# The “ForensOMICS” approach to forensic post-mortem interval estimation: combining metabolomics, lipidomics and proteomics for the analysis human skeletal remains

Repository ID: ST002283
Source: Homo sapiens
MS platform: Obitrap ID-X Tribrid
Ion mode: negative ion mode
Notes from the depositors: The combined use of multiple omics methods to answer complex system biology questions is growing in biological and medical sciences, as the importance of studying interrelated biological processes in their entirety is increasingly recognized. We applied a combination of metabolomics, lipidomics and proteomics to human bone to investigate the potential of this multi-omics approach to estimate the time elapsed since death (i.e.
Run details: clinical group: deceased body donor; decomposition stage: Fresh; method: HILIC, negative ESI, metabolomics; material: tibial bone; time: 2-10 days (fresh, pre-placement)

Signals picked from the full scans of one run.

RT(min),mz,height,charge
12.69,807.623,1.0e5,-
12.69,650.865,1.0e5,-
12.69,634.820,7.9e4,1
12.69,578.866,6.1e4,-
12.69,1119.881,6.1e4,-
12.69,684.423,5.2e4,1
12.69,617.353,5.0e4,1
12.69,530.368,4.8e4,-
12.69,774.805,4.1e4,-
12.69,426.846,4.1e4,-
12.69,1050.799,3.9e4,1
12.70,481.329,2.2e5,1
12.70,576.861,2.0e5,-
12.70,559.344,1.7e5,1
12.70,909.677,1.6e5,-
12.70,368.888,1.5e5,-
12.70,504.862,1.4e5,1
12.70,644.848,1.4e5,-
12.70,911.677,1.2e5,1
12.70,977.757,1.2e5,1
12.70,945.645,1.1e5,1
12.70,394.261,8.9e4,-
12.70,566.832,8.5e4,-
12.70,508.347,8.3e4,-
12.70,442.892,8.2e4,-
12.70,638.831,7.8e4,1
12.70,1061.828,7.2e4,1
12.70,873.607,6.6e4,1
12.70,606.321,6.0e4,1
12.70,527.445,5.7e4,-
12.70,560.884,4.6e4,-
12.70,1078.837,4.5e4,1
12.70,409.289,4.4e4,-
12.70,500.846,4.2e4,-
12.70,562.820,4.2e4,-
12.70,458.860,3.9e4,-
12.71,795.592,1.3e5,1
12.71,572.849,1.2e5,-
12.71,640.836,9.2e4,-
12.71,659.399,8.0e4,1
12.71,648.368,7.4e4,1
12.71,718.853,6.2e4,-
12.71,987.692,5.9e4,1
12.71,726.384,5.5e4,-
12.71,831.560,5.3e4,1
12.71,630.807,5.1e4,-
12.71,825.583,4.0e4,1
12.71,358.859,3.9e4,-
12.72,894.649,8.2e4,1
12.72,517.298,7.1e4,1
12.72,411.268,5.9e4,1
12.72,708.824,4.9e4,-
12.72,770.793,4.0e4,-
12.73,910.679,1.2e5,-
12.73,520.908,9.2e4,-
12.73,753.545,7.9e4,1
12.73,702.807,6.1e4,-
12.73,646.853,4.3e4,-
12.73,936.696,4.2e4,-
12.74,439.281,8.7e4,1
12.74,706.818,6.4e4,-
12.74,780.823,5.2e4,-
12.74,494.833,4.7e4,-
12.74,980.760,4.5e4,-
12.74,574.846,3.9e4,-
12.75,510.879,6.2e4,-
12.75,370.885,5.8e4,-
12.76,368.081,6.6e4,-
12.76,568.833,3.9e4,-
12.85,929.777,5.3e4,1
12.85,903.762,4.0e4,1
13.01,869.630,1.7e5,1
13.04,945.645,7.1e4,1
13.05,868.633,1.8e5,-
13.05,894.649,6.6e4,1
13.05,871.631,4.3e4,-
13.07,726.384,6.8e4,-
13.08,770.794,4.2e4,-
13.09,718.853,6.3e4,-
13.10,702.807,6.0e4,-
13.10,780.823,5.0e4,-
13.11,753.545,8.4e4,1
13.12,648.368,6.1e4,-
13.13,774.805,4.3e4,-
13.13,606.321,4.3e4,-
13.13,441.279,3.9e4,1
13.15,936.696,5.5e4,-
13.16,912.678,8.4e4,-
13.16,979.758,8.3e4,1
13.16,988.695,6.0e4,1
13.17,483.326,1.1e5,-
13.17,796.594,6.8e4,-
13.18,708.824,6.2e4,-
13.18,937.699,4.2e4,1
13.20,977.757,1.5e5,1
13.20,508.347,8.4e4,-
13.20,755.543,5.1e4,1
13.20,409.289,5.0e4,-
13.21,909.677,2.3e5,1
13.21,987.692,6.3e4,-
13.21,873.607,6.0e4,-
13.21,411.268,5.9e4,1
13.21,1049.796,5.8e4,1
13.21,1091.843,5.3e4,1
13.21,795.591,1.2e5,-
13.22,439.281,9.9e4,-
13.22,484.328,3.9e4,-
13.23,797.591,6.2e4,-
13.36,489.285,4.7e4,1
13.37,492.896,4.8e4,-
13.42,981.674,5.2e4,-
13.43,979.672,1.1e5,-
13.43,936.696,6.7e4,-
13.43,416.282,5.6e4,-
13.43,684.337,5.0e4,1
13.43,808.623,4.4e4,-
13.43,990.791,4.4e4,-
13.45,909.677,2.3e5,-
13.49,873.698,3.9e4,-
13.60,910.680,1.7e5,-
13.61,988.695,5.3e4,-
13.65,911.677,1.7e5,1
13.66,987.693,7.3e4,-
13.68,937.699,4.5e4,-
13.71,987.786,2.4e5,-
13.71,1077.834,5.9e4,-
13.88,977.757,1.9e5,-
13.88,988.789,1.7e5,-
13.88,979.758,1.3e5,-
13.88,1078.837,4.4e4,-
13.92,978.760,1.4e5,-
14.02,989.789,9.3e4,-
14.02,1055.773,4.1e4,-
14.10,1109.854,5.0e4,-
14.12,980.759,7.6e4,-
14.31,1120.884,6.9e4,-
14.38,1121.885,4.5e4,-
14.38,1110.856,4.4e4,-
14.39,1119.881,9.0e4,-
